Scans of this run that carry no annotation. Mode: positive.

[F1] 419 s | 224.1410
Strong [30-100%]: 93.0702 165.0551
Medium [5-30%]: 79.0549 101.9501 119.0470 121.0651 166.0596
Weak [0-5%]: 91.0540 100.1122 122.0695

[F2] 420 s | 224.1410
Strong [30-100%]: 165.0547
Medium [5-30%]: 79.0560 93.0706 101.9511 121.0650 166.0586
Weak [0-5%]: 91.0531 100.1121 119.0468 141.9367

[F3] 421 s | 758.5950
Strong [30-100%]: 184.0738
Medium [5-30%]: 185.0742

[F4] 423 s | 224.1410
Strong [30-100%]: 93.0707 121.0658 165.0551
Medium [5-30%]: 79.0542 101.9500 166.0585
Weak [0-5%]: 60.0798 100.1130 122.0694 137.9671

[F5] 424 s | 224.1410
Strong [30-100%]: 121.0655 165.0549
Medium [5-30%]: 79.0552 93.0706 100.1111 101.9506 119.0498 166.0565
Weak [0-5%]: 137.9657 142.9779

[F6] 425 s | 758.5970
Strong [30-100%]: 184.0740
Medium [5-30%]: 185.0753

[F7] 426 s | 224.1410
Strong [30-100%]: 93.0700 165.0552
Medium [5-30%]: 58.0660 79.0549 100.1125 101.9500 119.0505 121.0654 166.0623
Weak [0-5%]: 166.0511

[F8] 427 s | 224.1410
Strong [30-100%]: 93.0705 121.0663 165.0550
Medium [5-30%]: 79.0549 100.1136 101.9503 166.0590
Weak [0-5%]: 60.0804 94.0727 119.0487

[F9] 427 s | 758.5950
Strong [30-100%]: 184.0739
Medium [5-30%]: 185.0773

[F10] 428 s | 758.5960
Strong [30-100%]: 184.0741
Medium [5-30%]: 185.0770

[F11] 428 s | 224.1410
Strong [30-100%]: 93.0702 121.0650 165.0553
Medium [5-30%]: 79.0550 101.9510 166.0590
Weak [0-5%]: 94.0753 100.1125 119.0485 122.0692

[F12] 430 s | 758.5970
Strong [30-100%]: 184.0741
Medium [5-30%]: 185.0781

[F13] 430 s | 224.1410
Strong [30-100%]: 93.0710 121.0657 165.0555
Medium [5-30%]: 79.0548 101.9501 166.0606
Weak [0-5%]: 91.0554 94.0729 119.0484 122.0695

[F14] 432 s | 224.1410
Strong [30-100%]: 121.0638 165.0549
Medium [5-30%]: 79.0537 93.0698 100.1130 101.9499 166.0575
Weak [0-5%]: 91.0543 119.0496 122.0682

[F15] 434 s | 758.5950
Strong [30-100%]: 184.0738
Medium [5-30%]: 185.0780

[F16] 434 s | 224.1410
Strong [30-100%]: 93.0705 165.0554
Medium [5-30%]: 79.0545 101.9510 121.0656 166.0605
Weak [0-5%]: 60.0809 99.9710 100.1131 142.9727

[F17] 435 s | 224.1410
Strong [30-100%]: 93.0698 121.0653 165.0551
Medium [5-30%]: 79.0542 101.9495 166.0565
Weak [0-5%]: 58.0659 91.0543 94.0709 101.9631

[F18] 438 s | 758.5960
Strong [30-100%]: 184.0737
Medium [5-30%]: 185.0773

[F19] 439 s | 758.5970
Strong [30-100%]: 184.0740
Medium [5-30%]: 185.0773

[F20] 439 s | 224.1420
Strong [30-100%]: 165.0553
Medium [5-30%]: 79.0561 93.0704 101.9514 121.0651 166.0576
Weak [0-5%]: 91.0545 99.9722 119.0481 182.9599

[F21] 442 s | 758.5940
Strong [30-100%]: 184.0738
Medium [5-30%]: 185.0758

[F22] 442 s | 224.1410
Strong [30-100%]: 165.0555
Medium [5-30%]: 79.0544 93.0700 101.9495 121.0643 166.0611
Weak [0-5%]: 100.1117 119.0506 122.0684 142.9755

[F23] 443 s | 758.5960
Strong [30-100%]: 184.0737
Medium [5-30%]: 185.0776

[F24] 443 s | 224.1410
Strong [30-100%]: 93.0703 165.0551
Medium [5-30%]: 79.0548 100.1133 101.9504 119.0506 121.0644 166.0585
Weak [0-5%]: 60.0807 94.0730

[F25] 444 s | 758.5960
Strong [30-100%]: 184.0739
Medium [5-30%]: 185.0763

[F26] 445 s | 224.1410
Strong [30-100%]: 165.0549
Medium [5-30%]: 79.0528 93.0696 101.9507 119.0488 121.0648 122.0702 166.0583
Weak [0-5%]: 100.1122 138.9711

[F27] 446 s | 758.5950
Strong [30-100%]: 184.0736
Medium [5-30%]: 185.0769

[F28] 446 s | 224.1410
Strong [30-100%]: 93.0699 121.0659 165.0552
Medium [5-30%]: 79.0547 100.1125 101.9498 119.0493 122.0687 166.0593
Weak [0-5%]: 101.9568

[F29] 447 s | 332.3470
Strong [30-100%]: 91.0541 240.2698
Medium [5-30%]: 241.2691 252.8782

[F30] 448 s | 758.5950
Strong [30-100%]: 184.0737
Medium [5-30%]: 185.0774

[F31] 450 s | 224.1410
Strong [30-100%]: 93.0693 165.0548
Medium [5-30%]: 79.0550 101.9504 121.0652 166.0592
Weak [0-5%]: 94.0732 100.1100 122.0683 143.1155

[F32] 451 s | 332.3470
Strong [30-100%]: 91.0547 240.2688
Medium [5-30%]: 241.2638 241.2767 252.8784

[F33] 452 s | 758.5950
Strong [30-100%]: 184.0736
Medium [5-30%]: 185.0755

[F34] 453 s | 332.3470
Strong [30-100%]: 240.2689
Medium [5-30%]: 91.0549 92.0573 241.2702 252.8794

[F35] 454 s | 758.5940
Strong [30-100%]: 184.0735
Medium [5-30%]: 185.0774

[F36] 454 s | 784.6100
Strong [30-100%]: 184.0733
Medium [5-30%]: 185.0760

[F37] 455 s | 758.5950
Strong [30-100%]: 184.0736
Medium [5-30%]: 185.0764

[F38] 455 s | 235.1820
Strong [30-100%]: 179.1069
Medium [5-30%]: 57.0693 177.9203 180.1017 180.1125 195.0885 195.9306
Weak [0-5%]: 138.0661 154.9033 156.8975

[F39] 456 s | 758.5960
Strong [30-100%]: 184.0739
Medium [5-30%]: 185.0770

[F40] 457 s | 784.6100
Strong [30-100%]: 184.0736
Medium [5-30%]: 185.0774

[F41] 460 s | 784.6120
Strong [30-100%]: 184.0737
Medium [5-30%]: 185.0788

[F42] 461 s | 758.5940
Strong [30-100%]: 184.0737
Medium [5-30%]: 185.0776

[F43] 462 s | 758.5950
Strong [30-100%]: 184.0738
Medium [5-30%]: 185.0769

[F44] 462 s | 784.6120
Strong [30-100%]: 184.0733
Weak [0-5%]: 185.0690 185.0808 583.3508 663.3060

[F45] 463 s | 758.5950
Strong [30-100%]: 184.0737
Medium [5-30%]: 185.0765

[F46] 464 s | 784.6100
Strong [30-100%]: 184.0740
Medium [5-30%]: 185.0768
Weak [0-5%]: 583.3520 663.3026 703.2485

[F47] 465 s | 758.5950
Strong [30-100%]: 184.0738
Medium [5-30%]: 185.0767

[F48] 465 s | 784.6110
Strong [30-100%]: 184.0737
Medium [5-30%]: 185.0758
Weak [0-5%]: 583.3491 663.3104 703.2606 705.2529

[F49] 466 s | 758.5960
Strong [30-100%]: 184.0742
Medium [5-30%]: 185.0763

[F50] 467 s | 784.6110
Strong [30-100%]: 184.0732
Medium [5-30%]: 185.0758
Weak [0-5%]: 583.3474 663.3084

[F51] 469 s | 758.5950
Strong [30-100%]: 184.0742
Medium [5-30%]: 185.0764

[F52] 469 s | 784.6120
Strong [30-100%]: 184.0738
Medium [5-30%]: 185.0770
Weak [0-5%]: 583.3552

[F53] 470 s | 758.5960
Strong [30-100%]: 184.0738
Medium [5-30%]: 185.0770

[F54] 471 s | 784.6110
Strong [30-100%]: 184.0737
Medium [5-30%]: 185.0770

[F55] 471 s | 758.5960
Strong [30-100%]: 184.0738
Medium [5-30%]: 185.0776

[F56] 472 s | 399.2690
Strong [30-100%]: 199.0733 299.1621
Medium [5-30%]: 83.0860 101.0965 143.0108 200.0769 300.1635 357.1474
Weak [0-5%]: 124.9998 243.0979

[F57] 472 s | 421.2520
Strong [30-100%]: 146.9826 321.1440
Medium [5-30%]: 203.0444 221.0558 322.1479 341.1726

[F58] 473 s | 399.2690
Strong [30-100%]: 199.0728 299.1628
Medium [5-30%]: 83.0856 101.0967 143.0100 200.0775 300.1693 357.1468 358.1495
Weak [0-5%]: 283.2659

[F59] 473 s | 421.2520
Strong [30-100%]: 146.9824 321.1441
Medium [5-30%]: 203.0450 221.0542 322.1448 341.1721

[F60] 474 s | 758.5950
Strong [30-100%]: 184.0739
Medium [5-30%]: 185.0768

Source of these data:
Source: Camellia sinensis
Material: green tea
Project: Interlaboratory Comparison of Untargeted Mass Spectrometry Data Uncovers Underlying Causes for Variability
